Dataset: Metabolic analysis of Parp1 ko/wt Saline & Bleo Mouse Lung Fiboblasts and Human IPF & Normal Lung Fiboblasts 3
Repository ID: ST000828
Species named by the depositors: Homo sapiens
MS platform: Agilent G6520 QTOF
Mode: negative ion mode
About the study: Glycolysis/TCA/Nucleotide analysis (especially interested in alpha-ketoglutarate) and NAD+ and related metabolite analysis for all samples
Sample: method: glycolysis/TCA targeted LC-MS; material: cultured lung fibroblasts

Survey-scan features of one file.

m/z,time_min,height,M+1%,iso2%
844.592,2.18,2.1e3,-,-
239.059,2.20,8.2e3,-,-
283.203,2.20,2.5e3,-,-
415.298,2.20,2.4e3,-,-
826.587,2.22,4.3e3,53,-
698.556,2.22,3.3e3,-,-
461.288,2.22,3.3e3,-,-
242.175,2.22,3.1e3,23,-
778.580,2.22,2.4e3,52,-
791.563,2.22,2.2e3,-,-
776.574,2.22,2.0e3,62,-
439.293,2.22,2.0e3,-,-
818.586,2.23,5.7e3,55,40
852.608,2.23,5.4e3,51,-
574.481,2.23,5.1e3,-,-
792.566,2.23,4.2e3,51,-
840.573,2.23,4.2e3,45,-
804.598,2.23,3.5e3,48,33
816.559,2.23,3.2e3,52,-
868.603,2.23,3.1e3,50,34
866.590,2.23,3.0e3,50,-
474.220,2.23,2.4e3,-,-
285.220,2.23,2.3e3,26,-
758.576,2.23,2.2e3,63,-
445.185,2.25,1.9e4,28,-
239.158,2.25,6.5e3,-,-
761.580,2.25,5.3e3,57,30
550.518,2.25,3.0e3,-,-
240.060,2.25,2.1e3,-,-
165.040,2.27,7.1e3,19,-
341.304,2.27,2.0e3,-,-
790.560,2.28,4.2e3,-,-
536.503,2.28,3.8e3,39,-
341.306,2.28,2.1e3,-,-
473.217,2.30,6.9e3,-,-
303.231,2.30,2.6e3,-,-
420.109,2.35,5.1e3,-,-
418.110,2.40,1.3e4,18,-
185.111,2.42,3.6e3,20,-
205.159,2.42,2.4e3,-,-
151.054,2.53,2.6e3,-,-
121.029,2.58,3.5e4,9,-
123.044,2.60,8.0e4,9,-
421.139,2.60,3.8e3,-,-
119.035,2.62,2.2e5,7,-
768.529,2.62,3.3e3,41,28
281.053,2.62,2.9e3,-,-
682.587,2.62,2.8e3,52,-
409.310,2.63,1.2e4,31,7
855.976,2.63,1.1e4,17,34
737.536,2.63,7.1e3,49,36
794.546,2.63,3.8e3,42,45
766.520,2.63,2.9e3,-,-
816.539,2.63,2.3e3,-,-
780.565,2.63,2.2e3,40,53
293.054,2.63,2.2e3,-,-
371.104,2.63,1.9e3,-,-
955.972,2.65,3.7e5,18,31
966.996,2.65,1.6e4,20,5
727.992,2.65,1.4e4,17,-
939.999,2.65,1.4e4,21,4
982.996,2.65,1.3e4,22,5
199.076,2.65,1.1e4,17,-
998.014,2.65,6.7e3,-,-
755.983,2.65,2.8e3,19,43
93.034,2.65,2.5e3,-,-
715.971,2.65,2.4e3,16,-
235.180,2.65,2.2e3,-,-
1005.970,2.65,2.0e3,35,-
734.533,2.67,1.1e4,54,54
581.956,2.67,3.4e3,-,-
1033.986,2.67,2.9e3,21,-
105.034,2.67,2.3e3,-,-
542.336,2.67,1.9e3,38,49
229.086,2.68,7.6e4,16,2
151.044,2.68,4.3e3,-,-
335.128,2.68,4.2e3,21,-
227.071,2.68,2.8e3,-,-
566.379,2.68,2.5e3,38,23
530.302,2.68,2.2e3,32,30
580.359,2.68,2.1e3,29,-
804.601,2.68,1.9e3,45,41
761.579,2.70,6.5e3,61,27
233.154,2.70,5.8e3,20,-
818.596,2.70,3.4e3,41,43
554.344,2.70,2.9e3,32,-
844.632,2.70,2.7e3,61,62
698.559,2.70,2.5e3,54,17
540.358,2.70,1.9e3,-,-
153.055,2.72,4.0e4,10,-
259.097,2.73,1.1e5,17,2
365.138,2.73,8.2e3,26,-
241.088,2.73,4.2e3,-,-
792.558,2.73,3.6e3,51,44
257.081,2.73,2.3e3,-,-
295.072,2.75,6.2e3,-,-
135.044,2.75,5.1e3,10,-
297.072,2.77,2.5e3,20,-
296.079,2.77,2.4e3,-,-
134.046,2.77,2.2e3,-,-
401.113,2.78,2.7e3,32,30
772.527,2.80,3.5e3,48,-
737.517,2.80,3.0e3,-,-
776.559,2.80,2.7e3,50,-
746.512,2.82,7.7e3,47,-
738.510,2.82,5.8e3,49,-
790.540,2.82,5.1e3,54,-
764.523,2.83,1.9e4,50,-
722.511,2.83,1.3e4,46,22
748.527,2.83,1.1e4,47,-
750.539,2.83,7.9e3,45,35
774.540,2.83,3.6e3,46,-
720.497,2.83,2.0e3,57,-
766.537,2.85,3.6e4,48,16
736.505,2.87,4.2e3,-,-
327.082,2.87,3.2e3,20,-
245.077,2.87,2.5e3,-,-
791.541,2.87,2.1e3,-,-
289.107,2.88,5.8e4,18,3
395.148,2.88,8.8e3,27,-
431.125,2.88,3.2e3,29,36
742.537,2.88,2.0e3,53,-
325.083,2.90,8.4e3,-,-
183.066,2.90,1.9e3,-,-
271.096,2.92,3.1e3,-,-
326.100,2.93,2.1e3,-,-
281.049,3.03,2.2e3,-,-
461.135,3.07,2.4e3,27,34
319.117,3.08,1.2e4,22,-
425.158,3.08,7.2e3,26,6
279.038,3.08,2.7e3,-,-
355.094,3.12,3.1e3,24,42
171.137,3.13,2.0e3,-,-
151.058,3.15,2.2e3,-,-
865.501,3.22,3.3e4,55,-
867.515,3.23,2.5e4,50,-
869.529,3.23,1.1e4,47,-
841.501,3.25,3.1e4,54,-
843.515,3.25,2.2e4,45,-
845.529,3.25,8.9e3,47,-
839.485,3.25,5.7e3,61,-
243.062,3.25,3.0e3,-,-
819.516,3.30,5.2e4,48,-
817.501,3.30,2.6e4,53,-
821.530,3.30,2.3e4,41,26
489.277,3.30,2.1e3,-,-
795.516,3.32,2.2e4,50,-
793.501,3.32,1.7e4,52,-
791.487,3.32,9.1e3,54,-
815.484,3.32,4.2e3,53,-
797.529,3.33,9.3e3,39,25
805.500,3.33,2.3e3,49,-
767.510,3.35,4.4e3,-,-
480.308,3.37,1.1e4,29,7
462.297,3.37,2.2e3,-,-
473.281,3.40,3.7e3,36,-
743.486,3.40,3.1e3,47,-
436.282,3.42,3.1e3,38,-
771.517,3.43,1.4e4,52,-
478.292,3.43,6.6e3,30,-
769.502,3.43,6.3e3,51,-
500.276,3.43,4.5e3,28,-
335.225,3.45,3.6e3,27,-
421.225,3.48,9.2e4,24,8
130.063,3.48,2.4e3,-,-
351.219,3.48,2.2e3,25,-
759.516,3.50,2.3e3,-,-
452.276,3.50,2.2e3,34,-
465.303,3.52,4.6e3,42,14
321.209,3.53,4.8e3,-,-
337.206,3.53,2.9e3,20,-
307.194,3.57,4.6e3,-,-
773.532,3.58,4.9e4,47,-
746.505,3.58,5.6e3,-,-
293.178,3.62,1.7e4,18,8
323.190,3.62,2.5e3,-,-
747.517,3.63,7.8e4,47,14
775.546,3.63,2.3e4,40,14
745.501,3.63,1.1e4,-,-
353.202,3.63,2.8e3,-,-
429.077,3.63,2.4e3,33,-
761.535,3.65,3.0e3,-,-
733.502,3.67,2.2e3,-,-
719.485,3.68,7.6e3,42,-
309.174,3.70,4.5e3,-,-
279.163,3.72,1.2e4,17,7
340.202,3.72,3.1e3,-,-
349.204,3.72,2.0e3,-,-
721.497,3.73,2.1e3,-,-
381.372,3.73,1.9e3,-,-
250.144,3.75,2.8e3,21,-
267.146,3.75,2.2e3,-,-
339.199,3.77,1.3e4,-,-
265.147,3.82,3.4e4,17,-
465.292,3.83,2.1e3,29,-
325.183,3.85,3.9e4,21,7
367.355,3.93,1.9e3,-,-
311.167,3.97,3.6e4,20,7
248.972,3.97,1.1e4,6,-
297.152,4.07,9.2e3,-,-
